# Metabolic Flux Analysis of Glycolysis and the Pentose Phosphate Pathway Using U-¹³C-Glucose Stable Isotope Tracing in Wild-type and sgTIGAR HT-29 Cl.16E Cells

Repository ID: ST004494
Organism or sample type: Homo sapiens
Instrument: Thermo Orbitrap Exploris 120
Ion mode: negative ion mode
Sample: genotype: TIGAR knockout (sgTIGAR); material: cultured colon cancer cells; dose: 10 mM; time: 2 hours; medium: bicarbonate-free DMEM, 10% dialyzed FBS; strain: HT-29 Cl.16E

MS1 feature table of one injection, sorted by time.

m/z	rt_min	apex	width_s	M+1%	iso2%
251.9617	6.56	1.4e6	5	19	-
526.9252	6.56	1.1e6	4	9	6
757.9118	6.56	2.2e5	3	-	-
415.9307	6.56	2.1e5	5	-	-
111.0200	6.56	1.4e6	3	-	-
73.0295	6.56	1.2e6	3	-	-
509.9600	6.56	1.0e6	4	17	17
496.4543	6.56	5.7e5	3	38	-
96.9696	6.56	4.5e5	16	-	-
570.9712	6.56	3.7e5	4	56	-
372.9707	6.56	3.5e5	3	-	-
542.9281	6.56	2.3e5	2	-	-
196.8949	6.56	2.2e5	3	-	-
518.4366	6.56	2.2e5	3	-	-
392.9034	6.57	1.0e6	5	-	-
217.0030	6.57	8.2e5	6	8	-
493.9459	6.57	7.2e5	3	37	-
586.9338	6.57	6.4e5	4	29	-
410.9139	6.57	5.2e5	6	19	17
526.9128	6.57	4.9e5	4	22	14
504.9312	6.57	4.0e5	4	34	-
486.9748	6.57	3.7e5	3	-	-
397.9201	6.57	3.7e5	5	-	-
515.9279	6.57	3.2e5	4	-	-
507.4460	6.57	2.6e5	3	33	-
520.9175	6.57	2.6e5	4	-	-
201.0255	6.57	1.7e6	6	10	-
408.0117	6.57	1.1e6	5	21	16
749.4281	6.57	2.0e5	2	52	-
99.0087	6.57	2.0e5	3	-	-
591.9506	6.57	1.9e5	4	35	-
768.9010	6.57	1.9e5	2	-	-
569.9686	6.58	1.2e6	4	-	-
173.0091	6.58	1.1e6	1	-	-
254.4701	6.58	6.4e5	4	18	-
252.9604	6.58	2.4e5	5	-	-
203.0231	6.59	3.0e5	6	-	-
570.0313	6.59	2.0e5	2	-	-
811.0137	6.59	2.9e5	2	63	-
88.0404	6.59	2.1e5	5	-	-
822.0057	6.59	2.0e5	2	71	-
275.0174	6.59	1.9e5	5	-	-
569.0285	6.60	2.9e5	3	-	-
580.0197	6.60	2.1e5	2	61	-
175.0248	6.60	1.7e6	2	6	-
115.0222	6.60	1.0e6	1	-	-
875.1069	6.60	2.2e5	4	61	-
157.0143	6.61	1.5e6	2	7	-
175.0158	6.61	1.1e6	3	-	-
556.1300	6.61	3.7e5	3	36	21
116.0256	6.61	3.5e5	5	-	-
865.1173	6.61	2.4e5	3	-	-
864.1154	6.61	2.3e5	4	-	-
554.1232	6.61	9.3e5	3	24	-
147.0299	6.61	1.8e5	7	-	-
173.0091	6.61	1.7e6	3	10	-
115.0222	6.61	1.2e6	5	-	-
558.0377	6.61	8.7e5	4	54	-
129.0194	6.61	7.4e5	8	-	-
88.0121	6.61	4.7e5	7	-	-
560.5460	6.61	3.7e5	4	58	-
120.0316	6.61	2.5e5	175	-	-
235.9736	6.61	2.3e5	5	-	-
191.0137	6.61	2.1e5	1	-	-
89.0155	6.61	2.0e5	5	-	-
353.0044	6.61	1.9e5	3	-	-
89.0244	6.62	4.3e5	7	-	-
130.0227	6.62	3.4e5	6	-	-
651.1074	6.62	2.0e5	4	-	-
175.0159	6.62	1.2e6	3	18	-
143.0462	6.62	6.8e5	4	-	-
130.9986	6.62	4.6e5	7	-	-
70.3478	6.62	2.6e5	2	-	-
152.7871	6.62	2.1e5	2	31	-
316.5614	6.62	1.8e5	3	-	-
254.0782	6.63	1.1e6	4	-	-
128.0353	6.63	1.0e6	5	-	-
307.0700	6.63	9.0e5	4	25	-
637.1413	6.63	4.1e5	6	51	-
482.1020	6.63	4.0e5	4	24	22
210.0884	6.63	3.1e5	2	-	-
179.0462	6.63	3.0e5	4	-	-
326.0429	6.63	2.4e5	2	-	-
864.6161	6.63	2.1e5	4	-	-
296.5651	6.63	2.0e5	4	-	-
256.0850	6.63	1.9e5	3	-	-
202.0788	6.63	1.6e6	5	14	-
296.0634	6.63	1.2e6	4	-	-
286.0504	6.63	2.6e5	4	-	-
317.0630	6.63	2.4e5	4	-	-
276.1022	6.63	2.2e5	3	-	-
197.0568	6.63	2.1e5	2	-	-
74.0247	6.63	1.9e5	3	-	-
87.0087	6.64	1.4e6	9	-	-
203.0866	6.64	8.0e5	5	-	-
316.0596	6.64	6.5e5	4	-	-
135.0210	6.64	5.7e5	3	-	-
297.0667	6.64	4.5e5	3	-	-
201.0710	6.64	4.4e5	5	21	27
865.6183	6.64	1.9e5	4	79	-
131.0261	6.64	2.9e5	6	-	-
114.0189	6.65	1.6e6	7	-	-
85.0295	6.65	6.3e5	10	-	-
281.0375	6.65	4.1e5	5	-	-
308.0731	6.65	4.1e5	4	-	-
711.0696	6.65	2.3e5	5	-	-
74.0248	6.65	1.9e5	4	-	-
88.0121	6.65	4.1e5	3	-	-
86.0328	6.65	3.8e5	10	-	-
177.0226	6.65	3.2e5	7	-	-
95.0251	6.65	2.6e5	5	-	-
635.1346	6.65	1.9e6	6	36	-
112.0517	6.65	7.4e5	27	-	-
70.3478	6.65	3.0e5	3	-	-
273.0017	6.65	1.9e5	3	-	-
91.0302	6.65	1.9e5	4	-	-
649.1010	6.66	6.3e5	6	22	-
334.0264	6.66	5.5e5	2	35	-
114.0189	6.67	1.2e6	2	-	-
175.0159	6.67	1.0e6	2	-	-
135.0210	6.67	5.1e5	2	-	-
671.0666	6.67	2.8e5	3	33	-
363.9916	6.67	1.9e5	5	-	-
168.9894	6.67	5.9e5	24	-	-
361.9962	6.67	4.0e5	3	-	-
236.9880	6.67	3.0e5	6	-	-
333.0286	6.68	9.8e5	3	29	11
669.0729	6.68	5.3e5	3	-	-
689.0461	6.68	3.0e5	4	34	39
333.5302	6.68	2.0e5	4	-	-
655.1087	6.68	1.8e6	4	30	29
130.0874	6.69	2.9e5	53	-	-
671.0823	6.69	2.5e5	3	-	-
442.0171	6.69	1.7e6	4	13	4
677.0904	6.69	7.8e5	4	28	-
189.0404	6.69	3.5e5	1	-	-
679.0985	6.69	2.6e5	3	23	23
447.0339	6.70	7.4e5	4	22	9
78.9591	6.70	7.4e5	5	-	-
175.0160	6.70	4.6e5	1	-	-
134.8947	6.70	3.4e5	3	-	-
146.9659	6.70	2.6e5	1	-	-
194.9058	6.70	1.7e6	1	-	-
141.0170	6.70	1.6e6	5	-	-
115.0037	6.70	8.4e5	7	-	-
135.0210	6.70	5.6e5	6	-	-
463.9990	6.70	2.4e5	4	16	-
189.0405	6.71	6.2e5	2	8	-
116.9286	6.71	7.6e5	2	-	-
134.8947	6.72	3.5e5	2	-	-
141.0170	6.73	1.8e6	4	-	-
146.9660	6.73	8.1e5	3	-	-
272.8832	6.74	3.5e5	5	-	-
173.0091	6.76	5.0e5	1	-	-
474.0644	6.76	3.9e5	4	15	-
452.0825	6.77	1.7e6	4	15	-
295.9845	6.78	3.6e5	3	-	-
129.0194	6.78	3.6e5	2	-	-
112.0122	6.78	1.8e6	2	-	-
113.0155	6.78	1.8e6	3	-	-
196.0365	6.78	9.7e5	4	16	-
173.0091	6.78	8.1e5	1	-	-
114.0189	6.78	7.1e5	2	-	-
78.9590	6.78	6.5e5	5	-	-
85.0295	6.78	3.9e5	4	-	-
88.0404	6.78	1.9e5	38	-	-
87.0087	6.79	6.8e5	4	-	-
312.9497	6.79	6.8e5	3	7	-
89.0244	6.79	3.6e5	73	-	-
618.0201	6.79	2.4e5	4	-	-
134.8947	6.79	4.5e5	10	-	-
612.0458	6.79	2.7e5	5	-	-
590.0640	6.79	1.8e6	3	15	13
601.0091	6.79	1.7e6	5	18	-
622.9905	6.79	1.1e6	4	18	7
294.9934	6.79	9.0e5	4	10	4
584.0439	6.79	7.8e5	3	-	-
323.0287	6.79	3.7e5	4	14	-
644.9707	6.79	3.2e5	5	-	-
118.0412	6.79	2.6e5	4	-	-
203.0866	6.79	2.3e5	4	-	-
589.0605	6.79	1.9e5	4	-	-
130.9986	6.79	1.9e5	4	-	-
629.0111	6.80	1.5e6	5	12	5
192.0231	6.80	1.2e6	4	-	-
173.0091	6.80	8.4e5	1	10	-
297.0002	6.80	6.2e5	3	11	25
615.0100	6.80	3.5e5	3	37	-
293.9971	6.80	2.6e5	3	-	-
175.0158	6.80	6.0e5	3	15	21
115.0222	6.80	4.9e5	3	-	-
650.9930	6.80	4.7e5	5	15	-
626.0008	6.80	3.3e5	4	20	-
408.0117	6.80	2.2e5	4	-	-
465.9823	6.80	2.0e5	7	-	-
88.0121	6.80	2.0e5	4	-	-
168.9894	6.81	5.1e5	4	-	-
732.9962	6.81	2.4e5	5	-	-
115.0037	6.82	7.3e5	3	-	-
236.9880	6.82	3.0e5	5	-	-
726.9749	6.82	1.9e5	5	-	-
135.0210	6.82	4.5e5	4	-	-
116.9286	6.83	1.0e6	8	-	-
168.9894	6.83	4.4e5	2	-	-
195.9058	6.83	3.7e5	19	13	-
272.8832	6.83	3.7e5	14	-	-
143.9915	6.84	3.1e5	2	-	-
141.0170	6.84	2.0e6	5	-	-
477.9938	6.87	4.7e5	8	16	-
472.9770	6.87	4.7e5	9	-	-
143.9915	6.89	5.1e5	3	-	-
96.9696	6.89	3.1e5	11	-	-
143.9915	6.91	5.5e5	1	-	-
168.9894	6.91	4.3e5	9	-	-
116.9286	6.93	8.6e5	11	-	-
282.9577	6.95	2.3e5	15	-	-
387.0262	6.96	2.4e5	15	13	-
116.9725	6.97	2.2e5	23	-	-
305.0231	6.98	3.5e5	43	-	-
143.9915	7.00	6.4e5	9	-	-
141.0170	7.03	2.0e6	3	-	-
78.9590	7.06	2.5e5	1	-	-
96.9696	7.06	2.6e5	17	-	-
168.9894	7.07	4.6e5	6	-	-
135.0210	7.07	2.0e5	2	-	-
191.0197	7.07	2.9e5	3	-	-
174.1077	7.07	2.6e5	3	-	-
154.9474	7.08	3.8e5	24	-	-
231.0630	7.08	3.1e5	8	-	-
451.2012	7.08	1.9e5	6	-	-
131.0826	7.09	1.7e6	9	-	-
258.0820	7.09	1.0e6	8	8	-
369.1980	7.09	6.4e5	6	-	-
156.0779	7.09	2.2e5	8	-	-
533.2042	7.09	2.1e5	6	18	-
78.9590	7.09	2.4e5	2	-	-
112.0517	7.10	5.2e5	20	-	-
191.0197	7.10	2.8e5	14	-	-
255.1075	7.10	1.4e6	11	-	-
419.1137	7.10	2.9e5	12	-	-
337.1106	7.10	2.6e5	10	-	-
501.1168	7.11	2.4e5	12	-	-
172.9579	7.12	2.5e5	51	-	-
168.9894	7.12	5.0e5	2	-	-
141.0170	7.14	1.7e6	3	-	-
78.9590	7.15	2.1e5	3	-	-
168.9894	7.16	4.8e5	7	-	-
141.0169	7.16	1.9e6	2	-	-
116.9286	7.18	7.7e5	7	-	-
78.9590	7.22	2.1e5	6	-	-
116.9286	7.22	7.8e5	4	-	-
143.9915	7.23	6.2e5	9	3	-
133.0143	7.23	4.9e5	20	-	-
168.9894	7.26	4.8e5	4	-	-
116.9725	7.27	2.3e5	5	-	-
223.0200	7.30	2.5e5	45	-	-
116.9286	7.30	7.9e5	1	-	-
116.9286	7.32	7.7e5	2	-	-
116.9725	7.32	2.3e5	2	-	-
78.9590	7.32	2.0e5	3	-	-
143.9915	7.33	7.0e5	9	-	-
410.9874	7.33	3.0e5	22	-	-
96.9696	7.34	2.1e5	4	-	-
168.9894	7.36	4.8e5	4	-	-
116.9725	7.38	2.3e5	11	-	-
116.9286	7.39	7.9e5	8	-	-
96.9696	7.40	2.1e5	38	-	-
78.9590	7.40	2.0e5	1	-	-
143.9915	7.41	6.3e5	4	-	-
145.0983	7.42	3.6e5	2	-	-
78.9590	7.43	2.2e5	1	-	-
168.9894	7.45	5.2e5	6	-	-
240.8708	7.46	2.3e5	19	-	-
194.9058	7.46	1.2e6	22	-	-
230.0758	7.46	6.2e5	2	-	-
227.1013	7.46	5.7e5	2	-	-
141.0170	7.48	1.7e6	1	-	-
143.9915	7.48	4.5e5	2	4	-
116.9286	7.49	6.9e5	3	-	-
141.0170	7.49	1.7e6	2	-	-
194.9058	7.50	1.0e6	4	-	-
134.8947	7.51	1.9e5	9	-	-
131.0826	7.52	4.0e5	2	-	-
116.9286	7.52	6.9e5	3	-	-
141.0170	7.53	1.7e6	3	-	-
230.0758	7.53	1.0e6	6	7	-
143.9915	7.53	3.2e5	2	-	-
227.1013	7.53	9.5e5	4	-	-
313.1858	7.54	3.6e5	9	14	-
146.1016	7.54	2.9e5	5	-	-
78.9590	7.55	2.3e5	8	-	-
115.0037	7.55	1.9e5	32	-	-
194.9058	7.56	1.0e6	2	-	-
143.9915	7.56	3.4e5	2	-	-
203.0569	7.57	2.2e5	14	9	31
116.9286	7.58	6.8e5	3	-	-
131.0826	7.58	4.8e5	4	-	-
112.0517	7.58	4.9e5	72	-	-
131.0826	7.60	4.6e5	1	-	-
143.9915	7.60	3.4e5	2	-	-
525.9412	7.61	3.7e5	26	-	-
201.0255	7.62	4.3e5	73	-	-
481.9773	7.62	1.5e6	26	-	-
563.9679	7.63	3.5e5	28	-	-
402.0109	7.63	3.3e5	25	-	-
503.9594	7.63	6.0e5	26	-	-
78.9590	7.63	2.5e5	1	-	-
141.0170	7.64	1.8e6	5	-	-
194.9058	7.64	1.0e6	3	-	-
134.8947	7.64	2.2e5	8	-	-
194.9058	7.66	1.0e6	2	-	-
141.0170	7.67	1.8e6	2	-	-
116.9286	7.67	7.3e5	4	-	-
143.9915	7.67	4.4e5	4	-	-
585.9498	7.67	2.2e5	30	-	-
168.9894	7.68	5.5e5	6	-	-
194.9058	7.70	1.0e6	4	-	-
78.9590	7.70	2.3e5	2	-	-
141.0170	7.71	1.9e6	2	-	-
251.4697	7.71	3.4e5	27	5	-
116.9286	7.72	7.4e5	3	-	-
134.8947	7.73	2.1e5	5	-	-
141.0170	7.73	1.9e6	2	-	-
168.9894	7.75	5.7e5	1	-	-
134.8947	7.75	2.1e5	6	-	-
141.0170	7.76	2.0e6	2	-	-
194.9058	7.77	9.9e5	2	-	-
116.9725	7.77	2.0e5	2	-	-
168.9894	7.77	5.3e5	1	-	-
194.9058	7.78	9.7e5	9	-	-
168.9894	7.79	5.7e5	2	-	-
141.0170	7.80	1.9e6	2	-	-
116.9286	7.80	8.0e5	2	-	-
116.9725	7.81	2.1e5	3	-	-
116.9286	7.83	7.5e5	6	-	-
116.9725	7.83	2.3e5	4	-	-
134.0473	7.84	2.0e5	30	-	-
78.9590	7.89	2.0e5	4	-	-
116.9725	7.90	2.3e5	2	-	-
143.9915	7.91	6.9e5	14	-	-
168.9894	7.91	5.7e5	6	-	-
134.8947	7.91	2.0e5	6	-	-
116.9725	7.92	2.3e5	2	-	-
119.9470	7.92	2.2e5	60	-	-
168.9894	7.95	5.6e5	2	-	-
116.9725	7.95	2.5e5	2	-	-
119.9470	7.95	2.2e5	1	-	-
134.8947	7.98	2.0e5	5	-	-
116.9725	8.00	2.6e5	3	-	-
119.9470	8.00	2.4e5	6	-	-
168.9894	8.05	5.7e5	6	-	-
143.9916	8.06	6.2e5	2	-	-
116.9286	8.07	7.1e5	5	-	-
116.9725	8.07	2.5e5	2	-	-
168.9894	8.08	5.7e5	3	-	-
119.9470	8.09	2.5e5	3	-	-
116.9725	8.10	2.5e5	2	-	-
116.9725	8.12	2.6e5	1	-	-
119.9470	8.13	2.6e5	2	-	-
168.9894	8.14	5.9e5	2	-	-
85.0043	8.14	2.1e5	21	-	-
116.9286	8.15	7.2e5	5	-	-
116.9725	8.15	2.4e5	2	-	-
345.0155	8.16	1.9e5	61	-	-
143.9915	8.17	7.3e5	8	3	-
168.9894	8.18	5.9e5	4	-	-
116.9725	8.19	2.6e5	2	-	-
134.8947	8.20	2.1e5	11	-	-
410.9874	8.22	3.4e5	65	-	-
116.9725	8.22	2.6e5	1	-	-
168.9894	8.23	6.0e5	1	-	-
134.8947	8.25	2.0e5	8	-	-
116.9725	8.26	2.7e5	2	-	-
116.9725	8.27	2.4e5	1	-	-
143.9915	8.28	7.3e5	6	-	-
116.9725	8.30	2.4e5	2	-	-
119.9470	8.31	3.1e5	5	-	-
141.0170	8.32	1.9e6	2	-	-
168.9894	8.32	5.9e5	5	-	-
143.9915	8.35	7.2e5	3	-	-
119.9470	8.35	2.8e5	2	-	-
141.0170	8.36	1.9e6	2	-	-
85.0043	8.37	2.0e5	22	-	-
141.0170	8.38	1.9e6	1	-	-
116.9286	8.38	6.7e5	2	-	-
134.8947	8.38	2.0e5	3	-	-
141.0170	8.40	1.8e6	4	-	-
119.9470	8.41	3.2e5	3	-	-
116.9725	8.42	2.4e5	4	-	-
168.9894	8.43	6.5e5	2	-	-
143.9915	8.45	6.4e5	2	-	-
119.9470	8.45	3.0e5	3	-	-
116.9286	8.46	7.1e5	11	-	-
168.9894	8.47	6.5e5	2	-	-
119.9470	8.47	3.1e5	3	-	-
328.9843	8.48	3.2e5	80	-	-
143.9915	8.49	5.7e5	2	-	-
116.9725	8.49	2.4e5	1	-	-
73.0295	8.50	1.9e5	4	-	-
168.9894	8.51	6.8e5	2	-	-
